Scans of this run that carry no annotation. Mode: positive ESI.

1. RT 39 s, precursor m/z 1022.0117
943.9890 100
528.4793 25
738.1821 24
172.0553 23
946.0378 21
766.6628 18
977.9083 18
944.1033 16
945.0054 16
1005.9337 16
870.5291 13
153.8335 12
497.1273 11
858.6082 11

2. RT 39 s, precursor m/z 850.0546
807.9901 100
680.7175 36
544.4474 33
808.9943 31
175.9962 30
676.9786 29
182.9605 28
298.9459 28
359.9388 28
155.9637 27
631.7241 26
782.3546 26
791.9816 26
644.8076 25

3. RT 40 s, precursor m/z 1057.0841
944.0010 100
136.0727 74
139.0169 33
135.0076 33
945.0339 26
748.8895 20
634.8945 20
690.8861 20
944.9766 18
443.7238 17
1018.5790 17
873.4969 17
879.4009 17
943.7493 16

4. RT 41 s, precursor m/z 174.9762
138.9539 100
146.9508 55
156.9620 42
132.9503 40

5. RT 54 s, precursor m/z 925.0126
922.0078 100
923.0123 35
789.9944 14
677.9749 13
321.9268 4
247.9336 4
790.9980 3
678.9727 3
565.9578 3
566.9650 3
249.0055 3
545.9491 3
341.9376 3
453.9509 2

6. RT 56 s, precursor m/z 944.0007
442.4877 100
499.4684 77
399.0508 63
451.9875 61
498.4815 52
841.1952 51
451.5137 48
923.4257 47
565.9517 45
434.9257 44
621.1086 44
901.9720 43
566.9478 41
279.2166 40

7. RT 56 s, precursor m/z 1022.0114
943.9713 100
945.0215 35
944.9738 32
102.9987 18
173.0068 18
519.4857 17
554.9980 17
101.0007 16
380.8625 15
944.2322 15
462.8890 14
690.7918 13
946.0089 13
1008.0174 13

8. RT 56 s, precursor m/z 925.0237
922.0114 100
923.0114 31
789.9906 10
677.9820 10
565.9614 3
339.9370 3
657.9687 3
247.9371 3
321.9294 3
453.9458 3
566.9686 3
319.9275 2
433.9443 2
291.9294 2

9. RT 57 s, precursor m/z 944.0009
507.4846 100
313.7005 83
738.8144 76
898.7291 74
706.8176 59
722.6846 59
700.5875 57
424.4958 52
433.4824 52
768.6089 52
921.9936 52
235.0485 50
923.2018 41
391.8238 39

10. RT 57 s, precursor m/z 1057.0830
943.9908 100
136.0755 91
83.9792 39
253.1082 29
137.0759 29
1014.8535 26
845.2349 25
944.9938 25
858.6660 24
341.7071 23
873.5084 23
922.0109 23
600.7575 22
789.9598 21

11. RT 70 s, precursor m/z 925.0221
922.0096 100
923.0104 35
789.9867 15
677.9755 10
565.9644 5
790.9827 4
453.9411 3
433.9425 3
769.9833 3
229.9199 3
678.9794 3
543.9756 3
321.9305 3
807.9957 2

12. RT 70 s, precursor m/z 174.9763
174.9744 100
138.9499 58
106.9938 43
116.9726 43
122.0463 43
138.9746 42
156.9745 39
120.9472 31

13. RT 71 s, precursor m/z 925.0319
922.0123 100
923.0180 48
789.9871 11
677.9708 10
321.9299 7
565.9635 7
545.9673 6
247.9315 5
543.9565 3
921.8362 3
790.9943 3
342.9174 3
453.9507 3
153.9866 3

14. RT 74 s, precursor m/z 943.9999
394.7844 100
366.3105 96
533.8140 94
828.4866 91
837.3554 91
835.1338 83
520.7888 80
902.9590 76
515.7277 72
516.7451 70
671.3509 70
507.4984 67
882.4198 67
790.9681 65

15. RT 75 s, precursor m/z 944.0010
488.4762 100
604.6275 100
778.0514 85
684.1644 83
817.8309 83
627.9028 81
613.8287 77
384.8348 75
498.9927 75
903.0327 75
507.4937 73
822.6133 67
931.6028 67
667.7559 65

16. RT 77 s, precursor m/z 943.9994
943.9919 100
865.2635 22
690.7293 21
603.8595 19
300.8657 18
802.3098 18
698.7189 17
392.2062 17
451.4969 17
863.9000 16
378.9501 16
382.2701 16
499.5131 16
903.0128 14

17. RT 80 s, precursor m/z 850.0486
807.9938 100
809.0040 42
388.8004 31
735.1087 26
319.9357 25
490.2377 25
150.0530 24
563.9758 23
500.8131 22
655.9668 21
765.1649 20
236.9598 19
382.1224 19
544.9819 19

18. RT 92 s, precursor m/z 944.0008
943.9943 100
943.9871 92
677.9628 28
397.9066 25
197.0793 25
162.0217 23
730.3080 23
540.1786 22
395.7855 20
611.9170 19
728.0453 17
755.6586 17
624.7898 16
793.6010 16

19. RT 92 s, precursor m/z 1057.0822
943.9872 100
136.0727 100
944.9825 27
654.6647 24
1021.9422 23
945.5847 20
789.9999 19
944.1163 18
140.0584 17
569.7475 17
641.6526 17
836.1175 17
986.9474 17
1039.9955 17

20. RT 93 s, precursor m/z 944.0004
943.9931 100
710.2035 19
806.6909 17
387.1578 16
442.4923 15
451.4760 15
480.4511 15
819.9217 14
481.0009 13
454.7934 13
902.0147 13
839.1479 12
873.1974 12
384.8311 11

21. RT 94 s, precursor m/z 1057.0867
943.9921 100
627.0607 35
1034.2018 35
115.1010 31
137.0737 29
945.5301 28
635.9485 27
115.1159 26
139.0146 26
136.0696 26
895.9398 26
736.9391 25
864.9830 25
422.9149 22

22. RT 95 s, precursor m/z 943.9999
943.9866 100
507.4850 24
615.7438 16
758.8081 16
888.6981 16
156.1080 16
677.9786 14
598.8082 13
657.9639 12
721.4872 12
800.8788 12
630.4043 11
647.9348 9
433.9553 9

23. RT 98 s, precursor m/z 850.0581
807.9958 100
808.9993 60
155.9811 39
229.9231 32
647.0989 31
481.9658 30
692.3832 30
452.9383 29
544.9630 29
431.9471 28
429.9963 27
451.9496 27
482.0051 25
543.9391 24

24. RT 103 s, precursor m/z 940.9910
442.4668 100
813.2156 95
641.7633 86
838.0060 86
922.6587 83
503.1583 79
700.6297 76
567.0663 71
424.4672 69
845.9238 64
189.0433 62
505.7958 62
620.7863 62
706.7224 48

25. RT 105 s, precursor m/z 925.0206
922.0081 100
923.0143 63
789.9872 17
677.9794 15
565.9691 9
433.9429 6
566.9612 5
454.9414 4
923.1058 4
453.9536 4
678.9728 4
657.9897 4
321.9272 4
790.9898 3

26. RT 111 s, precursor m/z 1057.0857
943.9832 100
136.0719 81
944.9810 57
768.3339 27
302.0616 26
694.5325 26
835.3183 26
137.0855 25
47.9925 22
701.1099 22
772.0070 22
187.0538 21
917.5632 21
640.6249 20

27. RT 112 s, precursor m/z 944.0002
944.0024 100
413.3064 22
755.7520 20
745.2125 19
368.9590 19
508.0008 19
239.9255 18
301.0661 15
713.3682 15
760.1959 15
922.0177 15
362.9471 14
622.6924 14
271.2396 14

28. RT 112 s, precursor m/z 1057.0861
943.9852 100
136.0744 63
944.9688 31
921.9694 30
140.0655 25
528.7403 25
865.0239 22
134.9984 20
823.0192 20
701.2783 18
768.3889 18
880.4169 17
316.9700 16
1038.9692 15

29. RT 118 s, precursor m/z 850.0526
807.9965 100
675.9813 43
210.9303 28
809.0093 27
603.0435 25
677.9789 24
257.8741 23
572.0115 23
364.9407 22
543.9567 22
319.9394 21
432.9568 21
563.6974 21
192.9466 20

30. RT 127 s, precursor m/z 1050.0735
129.0505 100
114.1065 36
688.7642 32
808.6593 32
467.3406 28
923.0092 28
209.7957 27
903.0431 27
130.0541 25
1005.9116 25
685.6598 24
828.6989 22
921.9815 18
446.0707 18

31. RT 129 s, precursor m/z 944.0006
943.9916 100
397.9029 37
406.0031 36
679.6536 36
514.7114 35
790.9965 35
424.4633 34
559.2689 34
736.6960 34
450.9307 31
636.8422 30
902.0446 30
451.4930 29
571.7164 29

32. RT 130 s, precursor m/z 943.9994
901.9908 100
482.4774 95
844.5184 84
307.2341 82
454.4921 80
363.8881 76
395.9916 73
634.5138 73
395.4571 69
479.8405 67
810.6075 67
442.8650 65
815.0676 65
508.4989 62

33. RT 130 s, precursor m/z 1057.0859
943.9960 100
136.0744 45
137.0784 39
154.0854 30
68.8952 27
878.8586 26
786.7479 25
945.0003 25
996.0038 25
355.0656 23
995.9536 23
523.9459 19
677.9476 19
769.6805 18

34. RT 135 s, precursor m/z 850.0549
808.0057 100
808.9957 30
92.0282 24
528.1363 24
675.9766 22
461.7638 22
656.0253 22
847.6444 21
350.0206 20
543.9368 20
695.9808 20
480.7651 19
523.9549 19
583.9688 18

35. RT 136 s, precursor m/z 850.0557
807.9996 100
808.9883 52
675.9773 38
302.9234 34
382.9632 27
245.9217 26
382.7996 24
275.9274 23
315.9467 23
563.9702 22
808.0821 22
223.0016 22
441.9942 21
521.8113 21

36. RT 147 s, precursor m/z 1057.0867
136.0732 100
943.9887 72
1020.9379 35
944.9967 33
107.9684 28
72.0141 28
701.6844 26
734.1432 25
718.7796 20
945.9574 20
561.4833 18
922.0180 18
387.8709 17
650.7144 17

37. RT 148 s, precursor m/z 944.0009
943.9975 100
817.6838 44
498.4954 27
845.9653 25
451.4889 24
545.9700 24
764.6642 22
584.5175 21
345.1895 20
465.4066 20
405.2737 19
343.4020 18
903.0016 18
522.7668 17

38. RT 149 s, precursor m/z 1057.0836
136.0746 100
943.9871 97
945.0009 36
831.8018 29
944.0717 21
543.5751 21
912.0433 19
98.1015 18
789.9670 18
578.6569 18
852.9088 18
901.9971 18
710.6547 17
132.9023 16

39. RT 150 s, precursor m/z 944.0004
943.9909 100
498.4891 18
395.4809 17
691.6140 13
811.5599 13
902.0178 13
271.9285 12
570.7602 11
368.4546 11
901.9610 11
565.9347 11
608.8441 11
430.8348 10
838.1796 10

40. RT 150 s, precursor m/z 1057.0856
943.9910 100
944.9951 60
136.0724 31
741.6202 21
461.9693 20
884.9229 20
579.4901 19
981.4970 19
140.0703 18
134.9660 16
137.0784 16
70.0465 15
808.5010 15
415.0360 15

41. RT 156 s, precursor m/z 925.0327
922.0110 100
923.0059 28
789.9882 11
677.9726 6
565.9585 5
321.9280 4
657.9639 4
790.9815 4
453.9438 3
678.9805 3
655.9598 2
341.9279 2
433.9405 2
154.9959 2

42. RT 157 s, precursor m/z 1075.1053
154.0934 100
943.9698 46
723.6753 43
473.1541 37
616.7120 37
156.0930 34
979.9695 33
133.9832 30
581.1249 30
1016.8714 30
769.8018 29
1040.9652 27
426.0641 22
662.7050 22

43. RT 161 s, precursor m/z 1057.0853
943.9879 100
136.0726 49
944.9710 18
52.9094 14
547.0373 14
827.9940 13
425.9737 12
875.6868 12
908.8958 12
710.6595 12
288.8906 11
615.6152 11
753.7342 10
825.9794 10

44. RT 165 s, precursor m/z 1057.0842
943.9766 100
136.0740 61
944.9720 52
945.0209 30
561.5214 24
688.8692 19
546.0189 19
66.0555 17
137.0831 16
688.6498 16
814.8807 16
943.8423 14
546.8051 14
945.9749 14

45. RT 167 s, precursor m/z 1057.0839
943.9893 100
136.0712 70
761.6899 23
955.9575 21
137.0692 20
523.2814 20
646.0168 20
754.6752 19
944.0829 18
116.9297 17
849.1352 17
730.7286 15
904.1986 15
678.9642 14

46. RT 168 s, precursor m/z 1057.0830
943.9814 100
136.0759 54
944.9687 41
415.0077 30
702.8395 27
743.5564 26
889.8082 26
114.1017 25
671.0831 24
978.8362 23
943.8381 21
137.0737 19
926.1502 19
215.0636 19

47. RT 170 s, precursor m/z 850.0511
809.0052 100
808.0042 94
807.9840 71
675.9767 62
391.9303 49
431.9672 47
808.9532 44
167.8390 42
337.9501 40
399.2735 37
646.0765 37
551.3516 36
441.3582 34
676.9680 34

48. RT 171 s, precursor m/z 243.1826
102.0911 100
123.1176 58
184.1725 25
101.0207 22
102.1159 20
217.0440 20
129.1070 20
128.1071 19
121.0959 19
157.0768 19
69.0886 16
168.9238 15
137.0293 14
144.0650 14

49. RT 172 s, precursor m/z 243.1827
102.0917 100
123.1170 42
128.1060 27
103.0958 12
95.0895 11
184.1686 10
129.1138 10
139.1202 8
48.0394 8
93.0676 8
107.9885 8
145.0462 7
124.1176 7
165.0607 7

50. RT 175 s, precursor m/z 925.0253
922.0105 100
923.0161 34
789.9871 11
677.9765 8
565.9539 7
678.9844 4
545.9644 4
566.9556 3
790.9827 3
321.9307 3
319.9335 3
433.9385 2
453.9512 2
921.7517 2

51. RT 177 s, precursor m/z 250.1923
116.1074 100
123.1156 59
102.0915 23
99.0462 19
128.1074 19
101.0229 18
171.0926 18
122.0465 16
145.0464 14
115.9632 13
120.0556 13
94.1116 9
105.0757 9
163.8129 8

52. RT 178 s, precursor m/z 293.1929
202.1057 100
145.0495 91
123.1170 74
102.0913 68
106.9137 33
228.1302 33
109.1062 33
83.8972 30
102.1123 30
226.9363 29
112.9905 28
162.0700 28
99.0441 26
128.1045 26

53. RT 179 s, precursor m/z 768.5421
768.5380 100
102.0884 66
302.1955 40
385.2641 26
166.1546 26
121.1028 22
202.1155 22
540.8131 22
284.1934 20
408.9160 19
763.3220 19
480.8746 17
203.1014 16
487.1185 16

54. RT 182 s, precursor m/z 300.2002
202.1080 100
216.1199 55
145.0536 50
245.1498 42
159.0635 38
115.0381 28
156.1029 27
104.0579 26
123.0775 26
146.1150 22
102.0907 22
96.0834 21
99.0461 21
246.1494 21

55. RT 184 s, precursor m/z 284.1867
145.0497 100
202.1087 74
99.0441 31
135.0978 23
123.1154 20
102.0914 19
157.9035 18
228.1250 18
124.1131 17
101.0247 17
203.1126 16
110.0938 15
133.0743 15
95.0833 14

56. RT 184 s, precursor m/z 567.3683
202.1079 100
145.0472 83
485.2781 71
567.3618 39
183.2245 33
358.3509 30
326.2283 29
144.0627 29
166.1621 27
203.1148 27
69.9482 26
511.3223 26
123.1173 25
247.0403 25

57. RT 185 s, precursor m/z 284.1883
202.1068 100
99.0458 61
198.9166 30
123.1175 28
102.0906 28
95.0930 27
140.1444 26
203.1135 26
143.0941 25
228.1160 25
110.0938 24
205.1259 24
95.0736 23
156.1006 20

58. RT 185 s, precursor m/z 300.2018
123.1168 100
102.0929 59
202.1062 59
99.0444 35
128.1027 30
159.0657 29
145.0471 25
110.8616 23
124.1198 19
127.0371 19
168.9265 19
101.0208 18
125.9291 18
160.0769 17

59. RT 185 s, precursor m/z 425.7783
202.1056 100
123.1152 67
184.1322 50
145.0512 43
284.6857 39
54.9041 27
204.1152 26
285.1895 26
324.2261 25
327.2281 25
144.0627 23
193.1346 23
155.8818 22
311.1889 22

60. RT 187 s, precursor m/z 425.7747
123.1181 100
202.1099 77
184.1300 53
143.0938 43
201.8127 43
397.3750 41
191.9084 39
245.1630 39
138.0939 35
226.9002 35
119.0374 33
286.1914 33
295.1965 33
162.0770 32

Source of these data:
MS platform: maXis
Preparation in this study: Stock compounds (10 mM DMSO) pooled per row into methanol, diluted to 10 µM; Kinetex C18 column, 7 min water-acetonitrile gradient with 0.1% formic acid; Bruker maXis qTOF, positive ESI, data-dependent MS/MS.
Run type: standard
Dose: 10 µM
Extract: methanol
Data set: NIH Pharmacologically Active Library
Accession: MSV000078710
